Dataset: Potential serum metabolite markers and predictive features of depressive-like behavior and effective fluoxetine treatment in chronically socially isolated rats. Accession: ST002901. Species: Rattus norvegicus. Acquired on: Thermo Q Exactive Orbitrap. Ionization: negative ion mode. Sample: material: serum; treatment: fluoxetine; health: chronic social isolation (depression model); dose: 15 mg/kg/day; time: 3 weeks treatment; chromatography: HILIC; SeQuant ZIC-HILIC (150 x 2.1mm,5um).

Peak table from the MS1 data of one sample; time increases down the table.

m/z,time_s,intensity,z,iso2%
301.056,402,1.6e5,1,-
229.049,402,1.5e5,-,-
168.035,402,1.4e5,-,-
173.094,402,1.3e5,-,-
164.040,402,1.3e5,-,-
160.843,402,9.4e4,-,-
790.540,402,9.3e4,1,-
162.840,402,7.9e4,-,-
792.554,402,7.0e4,1,-
336.112,402,5.2e4,-,-
395.080,402,5.0e4,-,-
140.011,402,4.2e4,-,-
163.909,402,3.4e4,-,-
204.052,402,3.1e4,-,-
175.018,402,3.0e4,-,-
102.958,402,3.0e4,-,-
164.837,402,3.0e4,-,-
339.200,402,2.7e4,-,-
820.586,402,2.7e4,-,-
173.007,402,2.6e4,-,-
129.977,402,2.4e4,-,-
88.005,402,2.3e4,-,-
138.972,402,1.9e4,-,-
165.907,402,1.8e4,-,-
285.083,402,1.7e4,-,-
98.908,402,1.7e4,-,-
320.081,402,1.6e4,-,-
112.018,402,1.4e4,-,-
137.988,402,1.3e4,-,-
808.550,406,1.1e5,-,-
279.094,406,5.6e4,-,-
197.013,406,5.2e4,-,-
247.083,406,4.0e4,-,-
231.046,406,3.8e4,-,-
780.520,406,3.5e4,-,-
281.085,406,3.0e4,-,-
119.948,406,3.0e4,-,-
187.862,406,2.6e4,-,-
194.961,406,2.3e4,-,-
110.026,406,1.4e4,-,-
203.038,409,1.6e5,1,-
326.088,409,1.1e5,-,-
193.072,409,1.0e5,-,-
182.998,409,6.9e4,-,-
239.078,409,6.2e4,-,-
256.068,409,4.7e4,-,-
784.550,409,4.7e4,-,-
291.089,409,3.5e4,-,-
217.053,409,3.1e4,-,-
782.534,409,2.9e4,-,-
233.048,409,1.4e4,-,-
750.545,412,5.6e5,1,-
748.529,412,5.3e5,1,-
140.987,412,3.2e5,-,-
266.070,412,3.2e5,1,-
778.576,412,2.6e5,1,-
774.545,412,2.5e5,-,-
445.078,412,2.4e5,-,-
75.009,412,1.8e5,-,-
776.560,412,1.4e5,-,-
747.517,412,9.8e4,-,-
162.042,412,9.7e4,-,-
197.067,412,9.1e4,-,-
806.606,412,5.4e4,-,-
314.101,412,4.0e4,-,-
238.076,412,3.7e4,-,-
82.946,412,8.9e3,-,-
338.088,416,3.1e5,-,-
722.514,416,2.9e5,-,-
341.120,416,1.6e5,-,-
158.083,416,1.5e5,1,-
293.176,416,8.6e4,-,-
284.138,416,4.7e4,-,-
394.154,416,4.6e4,-,-
234.135,416,4.2e4,-,-
135.031,416,3.1e4,-,-
98.398,416,2.9e4,-,-
166.052,416,1.9e4,-,-
138.094,416,1.5e4,-,-
82.030,416,1.5e4,-,-
316.098,416,1.2e4,-,-
347.134,416,1.1e4,-,-
119.026,416,9.7e3,-,-
179.003,419,3.5e5,-,-
213.977,419,3.1e5,-,-
883.535,419,2.2e5,1,-
764.525,419,1.4e5,1,-
871.535,419,1.2e5,1,23
762.509,419,1.0e5,1,-
98.510,419,3.1e4,-,-
459.093,419,2.9e4,-,-
794.570,419,2.1e4,-,-
194.998,419,2.1e4,-,-
392.138,419,1.9e4,-,-
738.509,423,2.5e5,1,-
752.557,423,9.0e4,1,22
254.073,423,5.6e4,2,-
780.589,423,5.1e4,1,-
724.529,423,4.7e4,1,-
265.093,423,4.4e4,-,-
881.519,423,4.3e4,-,-
95.284,423,4.2e4,-,-
313.093,423,3.9e4,-,-
165.020,423,2.3e4,-,-
808.621,423,1.9e4,-,-
311.077,423,1.9e4,-,-
308.081,423,1.1e4,-,-
714.509,426,4.3e5,1,-
740.524,426,2.0e5,1,-
276.055,426,1.4e5,1,-
507.273,426,8.7e4,-,-
332.044,426,8.0e4,-,-
268.997,426,5.2e4,-,-
187.098,426,1.9e4,-,-
263.023,430,2.4e5,-,-
89.047,430,8.7e4,-,-
246.110,430,6.8e4,-,-
847.535,430,6.6e4,-,-
483.273,430,5.5e4,-,-
124.009,430,3.7e4,-,-
728.560,430,3.2e4,-,-
756.591,430,1.9e4,-,-
754.504,430,1.7e4,-,-
730.576,430,1.6e4,-,-
185.119,430,1.5e4,-,-
89.009,430,1.4e4,-,-
147.067,430,1.2e4,-,-
275.023,433,1.5e5,-,-
873.513,433,6.8e4,1,-
195.052,433,6.4e4,-,-
807.504,433,3.8e4,-,-
138.032,433,3.7e4,-,-
218.067,433,2.4e4,-,-
283.078,433,2.1e4,-,-
171.948,433,1.9e4,-,-
209.095,433,1.7e4,-,-
129.057,436,4.2e5,-,-
258.008,436,1.7e5,-,-
169.018,436,7.8e4,-,-
346.073,436,3.2e4,-,-
175.073,436,2.3e4,-,-
185.023,436,2.0e4,-,-
270.047,436,1.5e4,-,-
132.068,436,1.4e4,-,-
202.073,436,1.4e4,-,-
219.051,436,1.3e4,-,-
121.914,436,1.2e4,-,-
309.174,436,1.1e4,-,-
140.000,436,1.1e4,-,-
118.052,436,1.0e4,-,-
338.088,439,4.2e5,1,2
264.055,439,4.2e5,1,-
126.937,439,2.6e5,-,-
377.070,439,2.5e5,-,-
94.982,439,2.5e5,-,-
248.080,439,2.1e5,2,-
228.010,439,2.0e5,2,-
118.905,439,1.9e5,-,-
249.007,439,1.7e5,-,-
497.167,439,1.2e5,1,-
220.984,439,1.1e5,-,-
316.110,439,1.0e5,-,-
324.112,439,9.6e4,-,-
373.092,439,8.9e4,-,-
406.084,439,7.7e4,-,-
190.055,439,6.4e4,-,-
160.898,439,3.9e4,-,-
549.161,439,3.6e4,-,-
364.107,439,3.4e4,-,-
126.021,439,2.9e4,-,-
247.063,439,2.7e4,-,-
486.129,439,2.6e4,-,-
103.005,439,2.5e4,-,-
162.057,439,2.3e4,-,-
255.088,439,2.3e4,-,-
135.020,439,1.5e4,-,-
285.083,439,1.5e4,-,-
110.062,439,1.4e4,-,-
305.081,439,1.4e4,-,-
180.060,439,1.4e4,-,-
366.123,439,1.4e4,-,-
118.017,439,1.1e4,-,-
137.906,439,1.1e4,-,-
89.022,443,4.1e5,-,-
187.043,443,1.4e5,-,-
215.033,443,1.4e5,-,-
242.052,443,1.1e5,1,-
136.864,443,8.3e4,-,-
239.023,443,4.6e4,-,-
241.073,443,4.2e4,-,-
157.026,443,3.3e4,-,-
157.013,443,2.6e4,-,-
115.022,443,2.6e4,-,-
163.909,443,2.4e4,-,-
79.957,443,2.0e4,-,-
256.059,443,1.8e4,-,-
248.922,443,1.6e4,-,-
226.066,443,1.5e4,-,-
146.026,443,1.4e4,-,-
293.068,443,8.3e3,-,-
